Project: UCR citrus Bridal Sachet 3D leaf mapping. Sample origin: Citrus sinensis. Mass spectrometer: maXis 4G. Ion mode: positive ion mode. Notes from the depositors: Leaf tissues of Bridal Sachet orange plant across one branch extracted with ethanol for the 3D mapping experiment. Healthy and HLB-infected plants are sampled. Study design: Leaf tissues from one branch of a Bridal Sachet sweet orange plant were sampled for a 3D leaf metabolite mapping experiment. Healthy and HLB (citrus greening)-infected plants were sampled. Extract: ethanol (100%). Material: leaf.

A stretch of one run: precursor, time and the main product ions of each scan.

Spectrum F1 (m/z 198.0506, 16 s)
198.0515 = 1.00; 187.9900 = 0.06; 175.0148 = 0.12; 173.0256 = 0.08; 156.0695 = 0.05; 151.0327 = 0.08; 146.0318 = 0.17; 145.9983 = 0.06; 128.0152 = 0.14; 127.1227 = 0.05; 110.0044 = 0.06

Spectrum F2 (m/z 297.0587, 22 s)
266.9980 = 0.18; 243.1747 = 0.15; 230.9859 = 0.13; 215.0294 = 0.16; 214.0568 = 0.14; 196.0435 = 0.19; 189.0116 = 0.18; 188.0266 = 0.15; 123.0372 = 0.20; 106.0377 = 0.30; 105.0332 = 1.00; 103.0361 = 0.16; 101.0604 = 0.15; 87.0409 = 0.13

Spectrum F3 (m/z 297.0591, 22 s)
297.0578 = 0.17; 286.9495 = 0.11; 265.0639 = 0.15; 263.1495 = 0.12; 205.0197 = 0.11; 177.0478 = 0.11; 153.0199 = 0.11; 151.0303 = 0.11; 150.0860 = 0.18; 136.0715 = 0.11; 111.0819 = 0.13; 106.0419 = 0.11; 105.0333 = 1.00; 102.0574 = 0.11

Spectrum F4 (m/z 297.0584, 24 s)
297.0619 = 0.11; 293.0024 = 0.06; 262.0805 = 0.06; 235.9818 = 0.07; 191.1763 = 0.08; 183.0239 = 0.07; 146.0411 = 0.12; 145.0424 = 0.07; 116.0689 = 0.16; 106.0352 = 0.14; 105.0313 = 1.00; 98.9732 = 0.08; 87.0418 = 0.11; 83.0468 = 0.08

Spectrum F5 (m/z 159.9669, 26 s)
141.0876 = 0.70; 140.9973 = 0.78; 140.0148 = 0.95; 135.9690 = 0.30; 135.0688 = 1.00; 123.0085 = 0.89; 113.9609 = 0.54; 100.9518 = 0.41; 81.0672 = 0.46

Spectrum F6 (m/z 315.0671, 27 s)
297.1931 = 0.10; 278.9947 = 0.10; 233.0147 = 0.11; 230.9362 = 0.10; 202.9611 = 0.11; 150.1001 = 0.12; 149.0491 = 0.12; 147.0279 = 0.16; 145.0461 = 0.09; 137.0824 = 0.09; 119.0373 = 0.10; 114.0542 = 0.09; 105.0317 = 1.00; 101.0653 = 0.12

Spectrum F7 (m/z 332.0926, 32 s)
316.0586 = 0.06; 297.0543 = 0.15; 277.0356 = 0.07; 270.0716 = 0.05; 243.8925 = 0.05; 228.0745 = 0.05; 193.0402 = 0.06; 177.0044 = 0.05; 151.0211 = 0.07; 149.0583 = 0.07; 147.0248 = 0.09; 123.0440 = 0.11; 106.0287 = 0.08; 105.0325 = 1.00

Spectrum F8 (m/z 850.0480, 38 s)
850.0485 = 0.15; 809.0192 = 0.15; 807.9974 = 1.00; 694.0015 = 0.18; 675.9827 = 0.12; 607.0803 = 0.13; 401.0416 = 0.13; 372.1252 = 0.15; 359.9418 = 0.17; 316.0087 = 0.15; 291.9549 = 0.11; 182.9678 = 0.11; 176.9841 = 0.14; 157.0827 = 0.12

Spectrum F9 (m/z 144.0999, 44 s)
144.1025 = 1.00; 102.9575 = 0.07; 82.0173 = 0.12

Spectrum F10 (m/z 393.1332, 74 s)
393.1363 = 1.00; 391.1569 = 0.14; 391.1136 = 0.18; 305.0683 = 0.14; 281.0269 = 0.11; 234.0660 = 0.12; 232.0875 = 0.14; 228.1244 = 0.11; 220.0301 = 0.10; 177.0540 = 0.13; 174.0697 = 0.14; 162.0227 = 0.13; 101.0339 = 0.15; 83.0505 = 0.15

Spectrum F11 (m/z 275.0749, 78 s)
256.1494 = 0.29; 238.9954 = 0.36; 234.0939 = 0.25; 228.1505 = 0.35; 214.1041 = 0.25; 194.9938 = 0.46; 190.1066 = 0.27; 173.1107 = 0.27; 145.1057 = 0.27; 144.0982 = 0.99; 112.0698 = 0.30; 111.0389 = 0.30; 85.0655 = 0.67; 83.0477 = 1.00

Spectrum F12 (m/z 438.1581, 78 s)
407.1502 = 0.11; 379.1513 = 0.24; 362.1006 = 0.18; 287.0732 = 0.12; 276.1143 = 0.12; 275.1093 = 1.00; 273.0853 = 0.20; 245.0834 = 0.09; 231.0629 = 0.13; 217.1042 = 0.10; 189.0318 = 0.09; 170.0607 = 0.10; 162.0715 = 0.09; 136.0735 = 0.09

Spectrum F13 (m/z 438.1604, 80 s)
438.1649 = 0.67; 379.1534 = 0.15; 363.0775 = 0.04; 362.0986 = 0.06; 277.0016 = 0.04; 276.1126 = 0.18; 275.1083 = 1.00; 269.0797 = 0.09; 245.0980 = 0.11; 233.0539 = 0.07; 218.0824 = 0.04; 217.0949 = 0.04; 179.0409 = 0.04; 164.0212 = 0.04

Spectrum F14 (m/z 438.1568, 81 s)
438.1599 = 1.00; 389.0397 = 0.13; 362.0935 = 0.14; 323.0508 = 0.11; 309.1097 = 0.11; 287.0680 = 0.15; 276.1147 = 0.10; 275.1074 = 0.67; 274.0814 = 0.14; 245.1033 = 0.14; 233.0562 = 0.21; 189.0346 = 0.22; 160.0159 = 0.12; 127.0196 = 0.12

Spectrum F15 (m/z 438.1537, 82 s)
438.1544 = 1.00; 436.1982 = 0.21; 363.1191 = 0.21; 362.0976 = 0.41; 345.0701 = 0.27; 291.1033 = 0.26; 287.0662 = 0.30; 275.1065 = 0.18; 247.0856 = 0.18; 215.0467 = 0.19; 205.0591 = 0.24; 199.0705 = 0.18; 189.0291 = 0.35; 177.0473 = 0.18

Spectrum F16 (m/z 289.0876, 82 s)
289.0883 = 1.00; 285.0242 = 0.11; 281.0547 = 0.04; 272.1291 = 0.05; 271.0460 = 0.03; 248.9976 = 0.04; 231.0795 = 0.10; 166.0347 = 0.04; 144.0806 = 0.04; 129.0184 = 0.04; 128.0407 = 0.03; 127.0392 = 0.10; 116.9831 = 0.04; 114.9688 = 0.03

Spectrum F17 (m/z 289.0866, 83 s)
289.0849 = 1.00; 285.0110 = 0.24; 243.0731 = 0.09; 184.0972 = 0.05; 180.1035 = 0.06; 174.9890 = 0.08; 150.0598 = 0.05; 145.0995 = 0.07; 145.0267 = 0.04; 131.0829 = 0.05; 129.0881 = 0.05; 127.0365 = 0.05; 120.0546 = 0.05; 81.0738 = 0.07

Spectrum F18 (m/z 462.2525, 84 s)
462.2526 = 0.23; 324.1150 = 0.03; 284.1773 = 0.15; 283.1726 = 1.00; 278.0954 = 0.04; 205.0802 = 0.03; 203.0711 = 0.04; 195.1238 = 0.05; 177.1096 = 0.10; 147.0587 = 0.04; 133.0830 = 0.10; 89.0581 = 0.09

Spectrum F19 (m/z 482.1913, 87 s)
482.1953 = 0.39; 423.1813 = 0.06; 320.1379 = 0.12; 319.1346 = 1.00; 261.1290 = 0.07; 179.0671 = 0.03; 177.0541 = 0.06; 145.0270 = 0.07

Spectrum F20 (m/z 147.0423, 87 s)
147.0428 = 1.00; 131.9710 = 0.04; 121.0280 = 0.08; 119.0469 = 0.24; 118.0375 = 0.11; 116.9229 = 0.04; 104.0436 = 0.06; 89.0375 = 0.05

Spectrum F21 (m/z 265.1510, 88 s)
265.1549 = 0.25; 211.0464 = 0.07; 205.0300 = 0.06; 196.0826 = 0.07; 183.0795 = 0.06; 179.0613 = 0.08; 177.0524 = 1.00; 150.0510 = 0.06; 146.0545 = 0.07; 146.0300 = 0.06; 145.0271 = 0.33; 134.0319 = 0.05; 128.0808 = 0.07; 89.1070 = 0.05

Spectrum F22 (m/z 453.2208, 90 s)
453.2227 = 1.00; 451.1896 = 0.06; 435.2246 = 0.08; 410.0035 = 0.04; 337.0545 = 0.04; 251.0019 = 0.04; 206.0385 = 0.06; 178.0834 = 0.04; 177.0554 = 0.04; 160.0721 = 0.22; 148.0735 = 0.06; 145.0249 = 0.04; 131.0695 = 0.04; 109.0251 = 0.03

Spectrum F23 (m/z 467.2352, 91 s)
467.2389 = 1.00; 465.2207 = 0.03; 369.0542 = 0.02; 227.0859 = 0.04; 220.0959 = 0.02; 218.1153 = 0.03; 205.1316 = 0.02; 161.0762 = 0.02; 160.0725 = 0.14; 158.9677 = 0.02; 145.0474 = 0.06; 127.0363 = 0.02; 105.0289 = 0.02; 99.0780 = 0.02

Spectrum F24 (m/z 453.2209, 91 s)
453.2184 = 1.00; 451.2110 = 0.11; 404.1656 = 0.05; 337.0530 = 0.07; 245.0999 = 0.05; 214.1382 = 0.06; 202.0631 = 0.05; 177.0511 = 0.07; 161.0775 = 0.05; 160.0757 = 0.18; 151.1104 = 0.07; 148.0776 = 0.11; 146.0581 = 0.06; 135.0699 = 0.07

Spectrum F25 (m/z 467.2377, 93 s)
467.2362 = 1.00; 465.1904 = 0.08; 422.1795 = 0.04; 327.0888 = 0.04; 242.1210 = 0.04; 220.0919 = 0.09; 167.0845 = 0.07; 166.0865 = 0.04; 161.0702 = 0.06; 160.0735 = 0.16; 151.0738 = 0.04; 145.0252 = 0.06; 140.0706 = 0.04; 85.0244 = 0.04

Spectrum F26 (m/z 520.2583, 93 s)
520.2606 = 0.53; 467.2100 = 0.05; 363.1593 = 0.11; 343.1844 = 0.03; 342.1819 = 0.14; 341.1795 = 1.00; 147.0621 = 0.03; 133.0839 = 0.08; 103.0369 = 0.15; 89.0582 = 0.11; 87.0379 = 0.03

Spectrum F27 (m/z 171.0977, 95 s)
171.0995 = 1.00; 171.0673 = 0.13

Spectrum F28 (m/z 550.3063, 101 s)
550.3052 = 0.48; 548.2771 = 0.04; 373.2302 = 0.05; 372.2289 = 0.22; 371.2258 = 1.00; 177.1088 = 0.06; 133.0834 = 0.11; 89.0581 = 0.14

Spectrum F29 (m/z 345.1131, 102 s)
345.1100 = 1.00; 327.1121 = 0.08; 287.9813 = 0.10; 247.0583 = 0.09; 195.0607 = 0.10; 179.1376 = 0.09; 167.0676 = 0.08; 163.1112 = 0.11; 143.0635 = 0.10; 140.9588 = 0.08; 133.0866 = 0.11; 114.0593 = 0.08; 87.9564 = 0.09; 81.0718 = 0.11

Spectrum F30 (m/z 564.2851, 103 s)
564.2857 = 0.38; 433.1111 = 0.30; 415.0981 = 0.22; 385.2077 = 1.00; 313.0650 = 0.21; 293.0793 = 0.21; 291.0287 = 0.21; 283.0587 = 0.18; 265.0925 = 0.17; 245.0321 = 0.22; 207.0657 = 0.22; 177.1062 = 0.22; 177.0540 = 0.31; 103.0364 = 0.15

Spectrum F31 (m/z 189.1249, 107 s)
189.1244 = 1.00; 174.0917 = 0.11; 171.9855 = 0.11; 164.9856 = 0.12; 160.1155 = 0.08; 156.0878 = 0.16; 145.1018 = 0.22; 145.0586 = 0.12; 136.0610 = 0.13; 135.1214 = 0.15; 129.0124 = 0.05; 119.0735 = 0.12

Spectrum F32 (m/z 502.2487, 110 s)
502.2461 = 1.00; 499.2395 = 0.15; 499.2087 = 0.14; 480.7496 = 0.15; 465.6772 = 0.13; 323.2224 = 0.16; 322.1746 = 0.15; 319.1270 = 0.19; 315.1152 = 0.15; 247.0856 = 0.19; 243.0000 = 0.14; 207.0614 = 0.27; 137.0554 = 0.18; 133.0853 = 0.16

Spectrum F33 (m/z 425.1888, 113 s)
425.1867 = 1.00; 423.1574 = 0.10; 369.1360 = 0.06; 342.1223 = 0.08; 247.1810 = 0.07; 238.2461 = 0.07; 229.1740 = 0.07; 208.1763 = 0.08; 188.1112 = 0.07; 176.0874 = 0.07; 147.0925 = 0.10; 145.0492 = 0.07; 125.0456 = 0.09; 121.0991 = 0.08

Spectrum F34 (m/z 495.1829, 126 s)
495.1782 = 1.00; 493.2681 = 0.13; 493.2036 = 0.17; 311.1439 = 0.63; 261.1716 = 0.11; 195.0298 = 0.12; 191.1076 = 0.11; 189.1256 = 0.11; 168.0608 = 0.14; 165.0891 = 0.14; 160.0763 = 0.14; 149.0968 = 0.23; 131.0704 = 0.17; 93.0664 = 0.11

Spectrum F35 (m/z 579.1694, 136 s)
579.1759 = 0.62; 434.1115 = 0.33; 433.1117 = 1.00; 416.0899 = 0.13; 415.0968 = 0.22; 379.0815 = 0.17; 367.0878 = 0.16; 323.1142 = 0.14; 316.0554 = 0.13; 313.0675 = 0.80; 297.0720 = 0.21; 284.0662 = 0.24; 283.0567 = 0.48; 229.0372 = 0.15

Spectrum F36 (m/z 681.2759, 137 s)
524.1914 = 0.13; 523.1398 = 0.14; 361.0917 = 0.17; 345.1458 = 0.23; 338.1554 = 0.15; 337.1408 = 0.59; 320.1247 = 0.20; 319.1255 = 1.00; 302.1254 = 0.16; 301.1164 = 0.84; 260.1089 = 0.16; 259.1072 = 0.54; 186.0865 = 0.12; 140.0692 = 0.20

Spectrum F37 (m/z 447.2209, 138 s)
393.1378 = 0.16; 337.1507 = 0.16; 329.1540 = 0.23; 311.1459 = 1.00; 249.0609 = 0.16; 225.1869 = 0.18; 197.1146 = 0.60; 193.1249 = 0.18; 167.1094 = 0.35; 149.0954 = 0.53; 135.1091 = 0.21; 133.0911 = 0.23; 131.0472 = 0.32; 83.0845 = 0.24

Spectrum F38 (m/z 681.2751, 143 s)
681.2751 = 0.12; 663.2611 = 0.11; 527.2180 = 0.12; 526.2164 = 0.13; 337.1362 = 0.82; 320.1287 = 0.22; 319.1253 = 0.99; 302.1168 = 0.11; 301.1167 = 1.00; 259.1044 = 0.51; 256.0975 = 0.10; 204.0634 = 0.19; 203.1152 = 0.13; 172.0403 = 0.12

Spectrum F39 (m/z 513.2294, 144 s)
513.2333 = 0.17; 511.1664 = 0.21; 482.1805 = 0.17; 410.1942 = 0.21; 409.1817 = 0.32; 392.1766 = 0.17; 341.1187 = 0.17; 283.0742 = 0.17; 247.1302 = 1.00; 207.0628 = 0.21; 201.1246 = 0.17; 187.1081 = 0.22; 161.0961 = 0.18; 109.0988 = 0.18

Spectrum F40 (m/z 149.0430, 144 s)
149.0412 = 1.00; 138.9851 = 0.10; 133.0119 = 0.32; 131.0524 = 0.10; 105.0344 = 0.08; 103.0522 = 0.13; 100.9899 = 0.14; 89.0294 = 0.18

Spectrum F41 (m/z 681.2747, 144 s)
663.2885 = 0.15; 663.2710 = 0.15; 525.2031 = 0.11; 338.1381 = 0.16; 337.1367 = 1.00; 331.1214 = 0.13; 320.1252 = 0.24; 319.1268 = 0.74; 301.1148 = 0.83; 259.1069 = 0.34; 256.0909 = 0.18; 229.0947 = 0.12; 228.1093 = 0.12; 204.0619 = 0.14

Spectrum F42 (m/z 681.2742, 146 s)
581.6507 = 0.11; 526.2271 = 0.32; 494.1867 = 0.12; 369.1169 = 0.12; 338.1426 = 0.17; 337.1362 = 1.00; 320.1274 = 0.12; 319.1281 = 0.71; 301.1136 = 0.31; 280.0449 = 0.12; 260.1106 = 0.14; 259.1055 = 0.43; 215.1083 = 0.13; 204.0659 = 0.17

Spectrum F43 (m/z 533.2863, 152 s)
533.2858 = 1.00; 512.2029 = 0.15; 425.2113 = 0.13; 372.1861 = 0.15; 319.1131 = 0.15; 301.2059 = 0.21; 284.1240 = 0.14; 249.0535 = 0.15; 207.0612 = 0.16; 163.1088 = 0.15; 160.0707 = 0.18; 147.0398 = 0.27; 145.0495 = 0.14; 133.0883 = 0.15

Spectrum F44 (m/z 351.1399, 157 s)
351.1379 = 0.98; 318.0669 = 0.19; 273.0689 = 0.12; 266.1392 = 0.08; 265.1403 = 0.11; 262.0657 = 0.08; 248.1297 = 0.08; 247.1270 = 1.00; 231.0501 = 0.15; 185.0894 = 0.08; 171.0238 = 0.10; 127.0383 = 0.10; 127.0013 = 0.26; 105.0663 = 0.10

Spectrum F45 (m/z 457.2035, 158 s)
457.2050 = 1.00; 455.1579 = 0.09; 432.1263 = 0.07; 317.1266 = 0.11; 317.0593 = 0.08; 311.1379 = 0.06; 299.1133 = 0.13; 298.1554 = 0.09; 281.1067 = 0.06; 263.1018 = 0.07; 248.0954 = 0.07; 193.0467 = 0.08; 179.0411 = 0.06; 175.1497 = 0.06

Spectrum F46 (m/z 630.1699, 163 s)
630.1711 = 0.11; 627.3521 = 0.10; 476.1122 = 0.09; 465.1374 = 0.15; 449.1436 = 0.15; 431.1299 = 0.09; 345.0955 = 0.09; 304.0870 = 0.19; 303.0851 = 1.00; 301.0665 = 0.07; 177.0526 = 0.10; 153.0180 = 0.10; 129.0517 = 0.12; 85.0278 = 0.08

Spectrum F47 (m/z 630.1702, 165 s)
630.1657 = 0.08; 627.3577 = 0.08; 476.1157 = 0.18; 466.1423 = 0.09; 465.1385 = 0.21; 449.1433 = 0.15; 431.1357 = 0.09; 304.0883 = 0.22; 303.0836 = 1.00; 301.0690 = 0.08; 177.0534 = 0.14; 153.0175 = 0.13; 147.0638 = 0.10; 85.0272 = 0.09

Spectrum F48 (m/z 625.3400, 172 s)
623.3890 = 0.13; 622.3956 = 0.22; 341.2697 = 0.08; 324.2605 = 0.08; 318.0631 = 0.10; 317.0652 = 1.00; 305.2435 = 0.11; 271.0830 = 0.08; 207.0677 = 0.19; 179.1085 = 0.08; 153.1278 = 0.09; 127.0351 = 0.10; 123.1158 = 0.17; 93.0702 = 0.08

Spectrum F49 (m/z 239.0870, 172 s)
239.0882 = 1.00; 157.0311 = 0.11; 150.0656 = 0.06

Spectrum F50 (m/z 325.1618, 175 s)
325.1664 = 1.00; 315.1139 = 0.13; 283.0730 = 0.15; 241.1393 = 0.12; 223.1308 = 0.12; 205.1241 = 0.13; 149.0524 = 0.14; 147.1153 = 0.12; 146.0554 = 0.11; 130.0745 = 0.12; 125.0582 = 0.13; 109.0200 = 0.11; 103.0633 = 0.15; 98.9704 = 0.12

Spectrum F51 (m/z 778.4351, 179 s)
778.4333 = 1.00; 775.1871 = 0.06; 614.2256 = 0.07; 439.3293 = 0.07; 431.1069 = 0.06; 423.2357 = 0.08; 405.2180 = 0.06; 334.1964 = 0.09; 289.1064 = 0.06; 239.0636 = 0.06; 195.1132 = 0.06; 177.0528 = 0.11; 165.0887 = 0.06; 163.0507 = 0.07

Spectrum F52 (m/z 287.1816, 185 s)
287.1805 = 1.00; 277.1177 = 0.08; 266.0843 = 0.08; 265.0863 = 0.14; 262.9963 = 0.07; 230.9668 = 0.06; 228.0240 = 0.12; 178.0520 = 0.06; 176.9972 = 0.06; 162.0547 = 0.09; 147.1157 = 0.07; 110.9978 = 0.05; 107.0838 = 0.04; 98.9743 = 0.05

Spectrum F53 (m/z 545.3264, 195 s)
545.3260 = 1.00; 543.3190 = 0.30; 542.2480 = 0.11; 365.2727 = 0.16; 345.3032 = 0.14; 327.2862 = 0.18; 301.1192 = 0.11; 291.2632 = 0.10; 282.1043 = 0.10; 221.1239 = 0.12; 207.0660 = 0.23; 163.0601 = 0.12; 127.0345 = 0.10; 123.0800 = 0.15

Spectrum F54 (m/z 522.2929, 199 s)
479.2255 = 0.43; 307.2592 = 1.00; 289.2475 = 0.23; 275.0909 = 0.71; 255.1969 = 0.25; 235.1658 = 0.23; 221.1881 = 0.91; 165.1245 = 0.24; 151.1104 = 0.32; 147.1144 = 0.39; 146.0472 = 0.35; 135.1091 = 0.39; 129.0531 = 0.25; 81.0677 = 0.24

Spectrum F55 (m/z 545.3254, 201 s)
545.3311 = 1.00; 543.3107 = 0.83; 543.2332 = 0.14; 542.2891 = 0.14; 507.5297 = 0.06; 500.2663 = 0.07; 435.2079 = 0.07; 431.1906 = 0.08; 363.2466 = 0.07; 235.1693 = 0.18; 231.0894 = 0.10; 193.1262 = 0.07; 141.0849 = 0.07; 127.0347 = 0.07

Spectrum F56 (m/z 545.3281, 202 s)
545.3315 = 0.94; 543.3094 = 1.00; 543.2334 = 0.14; 529.3035 = 0.13; 385.4758 = 0.09; 302.1385 = 0.10; 301.0125 = 0.09; 253.1698 = 0.17; 243.0685 = 0.12; 231.0502 = 0.10; 175.0055 = 0.10; 151.0210 = 0.09; 147.1104 = 0.20; 85.0267 = 0.19

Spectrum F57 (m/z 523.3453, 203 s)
481.2383 = 0.47; 323.2674 = 0.32; 307.2600 = 0.47; 295.2605 = 0.32; 289.2590 = 1.00; 289.0444 = 0.73; 221.1510 = 0.33; 203.0504 = 0.39; 177.0519 = 0.90; 165.1271 = 0.42; 135.1159 = 0.30; 123.1110 = 0.39; 109.0971 = 0.35; 107.0828 = 0.37

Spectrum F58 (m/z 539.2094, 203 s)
539.2078 = 1.00; 537.3182 = 0.23; 537.2372 = 0.50; 516.6020 = 0.22; 505.1867 = 0.17; 498.5020 = 0.26; 381.2359 = 0.17; 324.2645 = 0.19; 307.2609 = 0.18; 291.1546 = 0.33; 217.1546 = 0.20; 213.0948 = 0.19; 193.1220 = 0.15; 127.0377 = 0.31

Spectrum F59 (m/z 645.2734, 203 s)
645.2720 = 1.00; 643.2976 = 0.07; 617.2642 = 0.04; 484.2242 = 0.06; 483.2261 = 0.19; 386.1638 = 0.05; 347.0941 = 0.05; 331.1269 = 0.09; 303.1423 = 0.08; 291.1973 = 0.04; 285.1102 = 0.06; 282.1777 = 0.06; 207.0643 = 0.08; 113.0954 = 0.04

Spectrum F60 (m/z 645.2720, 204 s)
645.2713 = 1.00; 643.2826 = 0.04; 642.7662 = 0.03; 642.2808 = 0.04; 642.2477 = 0.04; 507.1697 = 0.03; 483.2172 = 0.20; 331.1244 = 0.05; 289.0461 = 0.04; 285.1232 = 0.03; 282.1791 = 0.04; 223.1135 = 0.03; 211.0145 = 0.03; 176.9714 = 0.03

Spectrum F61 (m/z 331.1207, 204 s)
331.1169 = 1.00; 299.0929 = 0.15; 288.0871 = 0.15; 281.0992 = 0.19; 250.0969 = 0.41; 248.0020 = 0.12; 237.0227 = 0.15; 228.0542 = 0.12; 209.0630 = 0.14; 187.0800 = 0.12; 178.0746 = 0.29; 153.9953 = 0.17; 149.0458 = 0.17; 130.9970 = 0.13

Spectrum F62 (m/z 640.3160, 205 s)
637.3091 = 0.12; 637.1742 = 0.08; 342.9932 = 0.06; 332.0774 = 0.11; 331.0836 = 0.43; 317.0634 = 0.07; 316.0524 = 0.08; 300.1958 = 0.06; 282.1754 = 0.21; 281.1718 = 1.00; 219.1015 = 0.09; 181.0454 = 0.06; 150.0903 = 0.06; 127.0356 = 0.10

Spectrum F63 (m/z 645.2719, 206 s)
645.2717 = 1.00; 643.3381 = 0.09; 643.2972 = 0.11; 483.2216 = 0.13; 474.2473 = 0.09; 455.1797 = 0.08; 395.2519 = 0.10; 381.2434 = 0.09; 345.0890 = 0.09; 283.1817 = 0.08; 207.0560 = 0.08; 193.0463 = 0.12; 162.0583 = 0.08; 120.0949 = 0.08

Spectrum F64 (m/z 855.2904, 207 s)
529.1871 = 0.22; 465.1378 = 0.23; 433.1379 = 0.23; 413.1177 = 0.30; 345.0904 = 0.65; 337.1381 = 0.25; 304.0867 = 0.42; 303.0855 = 1.00; 245.1006 = 0.60; 207.0641 = 0.38; 195.0259 = 0.27; 177.0539 = 0.21; 165.0903 = 0.24; 153.0203 = 0.34

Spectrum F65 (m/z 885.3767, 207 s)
885.3793 = 1.00; 702.2899 = 0.07; 519.2003 = 0.06; 330.1420 = 0.10; 276.0893 = 0.11; 261.1178 = 0.17; 260.0983 = 0.15; 251.1153 = 0.08; 203.0790 = 0.07; 193.0494 = 0.06; 185.0923 = 0.07; 157.0970 = 0.10; 146.0587 = 0.20; 136.0721 = 0.07

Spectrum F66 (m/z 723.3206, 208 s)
720.4156 = 0.12; 567.2521 = 0.47; 567.2216 = 0.17; 566.2465 = 1.00; 535.2219 = 0.19; 534.2224 = 0.89; 413.1158 = 0.15; 341.1133 = 0.12; 208.0659 = 0.12; 207.0646 = 0.56; 190.0488 = 0.12; 166.0867 = 0.20; 138.0906 = 0.13; 135.1161 = 0.13

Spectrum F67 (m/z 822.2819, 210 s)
820.3436 = 0.16; 819.1970 = 0.24; 497.1469 = 1.00; 435.1874 = 0.16; 431.1215 = 0.16; 371.1288 = 0.19; 326.0664 = 0.15; 207.0748 = 0.15; 195.0649 = 0.51; 179.0320 = 0.14; 166.0980 = 0.14; 153.0523 = 0.29; 153.0169 = 0.67; 149.0600 = 0.31

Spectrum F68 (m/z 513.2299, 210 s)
513.2306 = 1.00; 511.2131 = 0.25; 467.2203 = 0.27; 451.2281 = 0.17; 407.1871 = 0.12; 369.1522 = 0.16; 352.1501 = 0.12; 337.1578 = 0.11; 311.1431 = 0.17; 297.1484 = 0.10; 148.0468 = 0.11; 131.0822 = 0.21; 127.0425 = 0.11; 109.0659 = 0.10

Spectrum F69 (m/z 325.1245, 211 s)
325.1250 = 1.00; 296.0894 = 0.17; 295.0232 = 0.15; 263.0021 = 0.12; 245.0957 = 0.11; 243.1744 = 0.14; 205.1541 = 0.14; 203.1270 = 0.15; 202.1281 = 0.13; 200.9943 = 0.12; 199.1242 = 0.14; 165.0835 = 0.15; 146.0637 = 0.11; 109.0982 = 0.11

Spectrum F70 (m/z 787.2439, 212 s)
785.4326 = 0.21; 626.2220 = 0.14; 590.2009 = 0.14; 481.1990 = 0.16; 480.1284 = 0.17; 479.1307 = 0.96; 355.0779 = 0.42; 311.0897 = 1.00; 252.0775 = 0.35; 237.1557 = 0.13; 179.0323 = 0.23; 153.0194 = 0.43; 129.0523 = 0.21; 85.0294 = 0.30

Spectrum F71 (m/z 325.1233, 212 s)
325.1262 = 1.00; 315.1416 = 0.11; 313.2878 = 0.11; 284.1490 = 0.11; 272.1433 = 0.11; 237.0390 = 0.14; 216.0879 = 0.10; 208.1190 = 0.12; 193.1495 = 0.14; 174.9567 = 0.12; 137.0510 = 0.14; 133.1100 = 0.12; 105.0220 = 0.16; 95.0816 = 0.13

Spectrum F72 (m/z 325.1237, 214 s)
325.1221 = 1.00; 313.1745 = 0.05; 301.1462 = 0.06; 300.1432 = 0.11; 278.1441 = 0.05; 275.1658 = 0.05; 268.8733 = 0.05; 243.0922 = 0.06; 237.0257 = 0.12; 193.0161 = 0.07; 177.0017 = 0.05; 172.9993 = 0.05; 167.1062 = 0.05; 97.0673 = 0.06

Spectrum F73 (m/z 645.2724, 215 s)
645.2720 = 1.00; 641.3459 = 0.04; 525.2665 = 0.04; 483.2274 = 0.10; 405.6644 = 0.04; 303.1320 = 0.16; 301.1144 = 0.12; 285.1233 = 0.09; 282.1739 = 0.05; 271.1340 = 0.04; 243.1105 = 0.05; 223.0796 = 0.04; 203.1780 = 0.04; 198.0825 = 0.04

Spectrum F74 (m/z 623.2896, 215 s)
623.2863 = 0.10; 535.2874 = 0.09; 325.2635 = 0.08; 323.2515 = 0.09; 319.2245 = 0.09; 307.2545 = 0.08; 305.2437 = 0.16; 299.1792 = 0.36; 282.1763 = 0.26; 281.1717 = 1.00; 207.1362 = 0.09; 207.0618 = 0.10; 179.1376 = 0.08; 131.0825 = 0.08

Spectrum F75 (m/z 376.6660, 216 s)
376.6642 = 1.00; 375.1053 = 0.06; 355.1516 = 0.09; 354.6583 = 0.51; 346.1545 = 0.09; 342.1117 = 0.08; 341.1527 = 0.08; 303.0856 = 0.07; 266.9919 = 0.07; 249.0974 = 0.06; 240.1210 = 0.06; 223.0768 = 0.05; 178.2308 = 0.09; 161.0482 = 0.07

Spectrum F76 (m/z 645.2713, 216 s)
645.2657 = 1.00; 601.2888 = 0.13; 387.0655 = 0.10; 345.1443 = 0.11; 319.1364 = 0.10; 303.1326 = 0.40; 269.2211 = 0.11; 244.1147 = 0.11; 233.1196 = 0.13; 218.1123 = 0.11; 213.1615 = 0.10; 207.0674 = 0.11; 127.0380 = 0.19; 121.0661 = 0.10

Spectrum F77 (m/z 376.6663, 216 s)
376.6649 = 1.00; 367.6565 = 0.11; 355.1528 = 0.15; 342.1696 = 0.08; 332.1599 = 0.09; 321.1014 = 0.12; 320.6534 = 0.08; 320.1327 = 0.08; 293.1395 = 0.09; 293.1039 = 0.10; 271.1465 = 0.10; 242.1110 = 0.09; 197.0026 = 0.09; 177.0469 = 0.07

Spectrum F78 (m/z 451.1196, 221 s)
451.1183 = 1.00; 388.3300 = 0.07; 363.2040 = 0.06; 328.0928 = 0.07; 306.9825 = 0.07; 303.1481 = 0.10; 299.0712 = 0.08; 253.1747 = 0.08; 235.0060 = 0.06; 192.0575 = 0.10; 182.1213 = 0.07; 145.0298 = 0.07; 131.0862 = 0.07; 95.0664 = 0.07

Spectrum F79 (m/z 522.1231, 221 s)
522.1254 = 0.92; 520.2842 = 0.13; 512.7999 = 0.07; 478.1290 = 0.07; 413.1573 = 0.07; 368.1125 = 0.07; 275.0701 = 0.31; 275.0241 = 0.07; 274.0693 = 1.00; 259.0438 = 0.06; 239.1308 = 0.10; 231.0500 = 0.11; 177.1075 = 0.09; 133.0836 = 0.07

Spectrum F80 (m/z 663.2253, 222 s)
644.2975 = 0.11; 613.2743 = 0.10; 361.0883 = 0.19; 353.0933 = 0.22; 347.1559 = 0.09; 344.2403 = 0.08; 311.1394 = 0.16; 220.0617 = 0.08; 218.0573 = 0.10; 150.0930 = 0.10; 149.0938 = 1.00; 122.1053 = 0.10; 121.1032 = 0.21; 79.0533 = 0.09

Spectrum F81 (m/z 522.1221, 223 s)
522.1213 = 0.93; 483.2235 = 0.03; 275.0771 = 0.18; 274.0683 = 1.00; 254.1378 = 0.03; 231.0486 = 0.13; 177.0492 = 0.03; 175.1426 = 0.03; 145.0455 = 0.04

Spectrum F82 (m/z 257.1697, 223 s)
257.1705 = 1.00; 240.1506 = 0.06; 239.1594 = 0.07; 221.1591 = 0.16; 219.0214 = 0.07; 147.1117 = 0.07

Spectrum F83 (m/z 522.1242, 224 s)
522.1216 = 0.83; 397.2136 = 0.14; 275.0695 = 0.21; 274.0705 = 1.00; 272.1870 = 0.09; 271.1945 = 0.10; 249.0586 = 0.11; 235.1676 = 0.09; 231.0486 = 0.17; 189.1623 = 0.12; 163.1472 = 0.09; 147.0980 = 0.11; 145.0501 = 0.10; 87.0420 = 0.12

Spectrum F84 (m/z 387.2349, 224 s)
387.2351 = 1.00; 367.2534 = 0.03; 358.1316 = 0.04; 349.2386 = 0.04; 331.0989 = 0.03; 269.1357 = 0.07; 257.1743 = 0.02; 224.0915 = 0.03; 207.0672 = 0.03; 205.0386 = 0.03; 195.1374 = 0.05; 191.1017 = 0.02; 128.9859 = 0.02; 98.9758 = 0.03

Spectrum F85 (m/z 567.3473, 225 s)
567.3464 = 1.00; 487.2289 = 0.11; 484.6512 = 0.11; 454.2603 = 0.12; 355.1954 = 0.27; 332.0538 = 0.11; 327.2043 = 0.35; 318.0934 = 0.11; 302.0690 = 0.14; 258.1480 = 0.16; 167.1106 = 0.21; 157.0940 = 0.10; 150.1347 = 0.12; 147.1196 = 0.13

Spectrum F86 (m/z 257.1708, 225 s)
257.1687 = 1.00; 255.0632 = 0.05; 239.1550 = 0.05; 232.1102 = 0.04; 227.1202 = 0.06; 226.1229 = 0.04; 209.0857 = 0.05; 203.1418 = 0.05; 193.9643 = 0.06; 128.0715 = 0.05; 95.0846 = 0.06; 84.0751 = 0.04

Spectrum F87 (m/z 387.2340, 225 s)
387.2342 = 1.00; 374.1544 = 0.05; 359.0551 = 0.05; 346.0567 = 0.09; 338.1501 = 0.06; 328.1049 = 0.04; 291.2160 = 0.04; 269.1355 = 0.17; 267.0790 = 0.05; 252.1477 = 0.05; 245.1325 = 0.05; 191.0122 = 0.07; 179.0829 = 0.05; 157.9661 = 0.05

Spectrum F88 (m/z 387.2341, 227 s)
387.2345 = 1.00; 385.2897 = 0.12; 385.1436 = 0.11; 377.0866 = 0.11; 368.2706 = 0.09; 367.2500 = 0.07; 349.2306 = 0.07; 328.1304 = 0.11; 263.0580 = 0.11; 214.1265 = 0.13; 211.1405 = 0.10; 161.0132 = 0.07; 93.0667 = 0.12; 83.0812 = 0.09

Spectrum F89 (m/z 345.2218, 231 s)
345.2250 = 1.00; 343.1569 = 0.09; 319.1216 = 0.12; 302.0627 = 0.13; 299.0844 = 0.12; 283.2451 = 0.09; 271.1333 = 0.09; 194.0747 = 0.08; 184.0720 = 0.14; 177.0054 = 0.09; 172.9640 = 0.09; 161.1279 = 0.08; 123.1169 = 0.10; 119.0858 = 0.09

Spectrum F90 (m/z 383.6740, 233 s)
383.6749 = 1.00; 375.6693 = 0.05; 375.1705 = 0.09; 374.6691 = 0.22; 369.1659 = 0.03; 368.6670 = 0.08; 360.6745 = 0.08; 359.6614 = 0.03; 326.1609 = 0.03; 319.1170 = 0.03; 313.1328 = 0.04; 307.1410 = 0.03; 298.1584 = 0.03; 107.0469 = 0.03

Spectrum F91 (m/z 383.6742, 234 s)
383.6749 = 1.00; 375.1709 = 0.06; 374.6674 = 0.10; 369.6768 = 0.06; 368.6746 = 0.08; 362.1651 = 0.02; 361.6711 = 0.02; 361.1646 = 0.04; 360.6705 = 0.02; 340.1581 = 0.02; 327.1376 = 0.02; 313.1219 = 0.02; 259.1055 = 0.02; 217.0417 = 0.02
